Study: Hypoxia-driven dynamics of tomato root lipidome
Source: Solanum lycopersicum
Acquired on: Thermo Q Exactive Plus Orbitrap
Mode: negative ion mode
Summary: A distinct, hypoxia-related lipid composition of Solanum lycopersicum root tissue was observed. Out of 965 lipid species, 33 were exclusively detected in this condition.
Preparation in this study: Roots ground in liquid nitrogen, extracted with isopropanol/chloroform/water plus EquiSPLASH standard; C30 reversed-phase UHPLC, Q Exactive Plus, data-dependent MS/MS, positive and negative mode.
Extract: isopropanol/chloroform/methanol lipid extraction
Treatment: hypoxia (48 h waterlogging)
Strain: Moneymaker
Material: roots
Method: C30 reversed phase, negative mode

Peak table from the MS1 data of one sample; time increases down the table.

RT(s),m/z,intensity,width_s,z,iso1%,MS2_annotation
61,211.097,1.5e6,6,-,-,
61,242.176,1.3e6,6,-,-,
61,219.175,1.1e6,8,-,-,
61,327.218,1.0e6,10,1,18,C18H31O5-
61,144.044,9.7e5,8,-,-,
61,280.062,9.7e5,11,-,-,
61,201.113,9.6e5,10,1,14,
61,215.128,8.9e5,8,-,-,
61,227.092,8.1e5,16,1,12,
61,171.102,8.0e5,10,-,-,
61,131.070,7.2e5,10,-,-,
61,255.124,6.6e5,8,-,-,C13H19O5-
61,235.170,5.6e5,8,-,-,
61,307.155,5.3e5,8,-,-,
61,325.202,5.3e5,13,-,-,C18H29O5-
61,269.140,5.2e5,11,1,18,
61,479.213,5.0e5,10,1,25,C21H35O12-
63,221.081,3.7e6,10,1,12,
63,347.060,1.8e6,11,1,12,
63,159.102,1.1e6,10,-,-,
63,138.018,9.8e5,8,-,-,
63,169.086,9.6e5,11,1,8,
63,483.245,9.3e5,8,1,22,
63,227.129,6.0e5,11,-,-,C12H19O4-
64,112.984,1.5e7,70,-,-,
64,173.117,1.4e6,11,1,10,
64,115.075,6.9e5,13,-,-,
64,317.161,5.9e5,13,1,16,
64,229.144,5.2e5,11,-,-,
64,181.086,5.1e5,8,-,-,
66,239.071,1.5e6,8,1,17,
66,253.144,1.2e6,13,1,16,C14H21O4-
68,407.169,4.1e6,8,1,21,
68,193.086,1.6e6,6,1,14,
68,223.134,1.5e6,8,1,13,
68,453.159,1.2e6,8,1,31,
68,438.099,6.3e5,11,1,28,
68,393.101,5.6e5,8,1,19,
69,265.148,1.3e8,5,1,13,
69,293.176,5.4e7,6,1,18,
69,267.160,8.4e6,10,1,18,
69,559.331,6.4e6,6,-,-,
69,141.091,4.6e6,8,1,8,
69,339.181,3.2e6,6,1,21,C18H27O6-
69,587.359,2.3e6,6,1,37,
69,331.176,2.1e6,8,1,15,
69,236.105,1.8e6,6,1,11,
69,187.133,1.4e6,10,1,11,
69,309.171,1.3e6,8,1,19,
69,221.154,1.2e6,6,1,14,
69,329.161,1.2e6,8,1,19,
69,309.207,9.6e5,10,1,18,
69,209.118,8.8e5,6,-,-,C12H17O3-
69,313.166,8.3e5,11,1,22,
69,297.153,8.2e5,5,-,-,
69,681.298,7.5e5,10,1,22,
69,387.287,7.3e5,6,-,-,
69,220.146,7.2e5,8,-,-,
69,363.115,5.3e5,5,-,-,
71,277.184,4.4e6,6,1,14,
71,239.129,4.0e6,8,1,15,
71,251.165,1.6e6,10,1,13,
71,311.223,1.4e6,10,1,17,C18H31O4-
71,225.113,6.9e5,10,-,-,
72,116.906,1.0e7,8,-,-,
72,118.903,1.0e7,8,-,-,
72,179.107,7.3e6,8,1,12,
72,197.807,3.9e6,6,-,-,
72,134.893,3.4e6,8,-,-,
72,120.900,3.3e6,8,-,-,
72,195.810,3.2e6,6,-,-,
72,199.804,1.7e6,6,-,-,
72,301.166,1.4e6,8,1,18,
72,136.890,9.5e5,10,-,-,
72,163.839,6.7e5,8,-,-,
72,255.160,5.8e5,11,1,14,
72,319.817,5.7e5,6,-,-,
72,321.814,5.1e5,6,-,-,
74,440.192,3.2e6,8,1,23,C21H30NO9-
74,508.180,2.9e6,10,1,25,
74,394.187,1.4e6,8,1,21,
74,430.164,9.9e5,6,1,17,
74,554.170,9.1e5,8,1,30,
74,165.836,6.5e5,6,-,-,
76,100.932,2.3e6,24,-,-,
79,174.955,8.2e5,87,1,4,
82,303.898,6.7e5,26,1,25,
82,302.046,6.4e5,16,1,15,
82,212.910,5.9e5,28,-,-,
82,133.922,5.2e5,24,-,-,
85,279.072,1.3e6,6,1,10,
85,187.097,9.6e5,6,-,-,
85,145.049,9.2e5,6,-,-,
85,251.041,7.8e5,6,-,-,
85,173.081,6.7e5,6,-,-,
85,131.034,6.2e5,6,-,-,
85,117.018,5.2e5,6,-,-,
93,100.932,3.3e6,19,-,-,
96,293.179,1.3e7,8,1,15,
99,193.926,3.3e6,383,1,3,
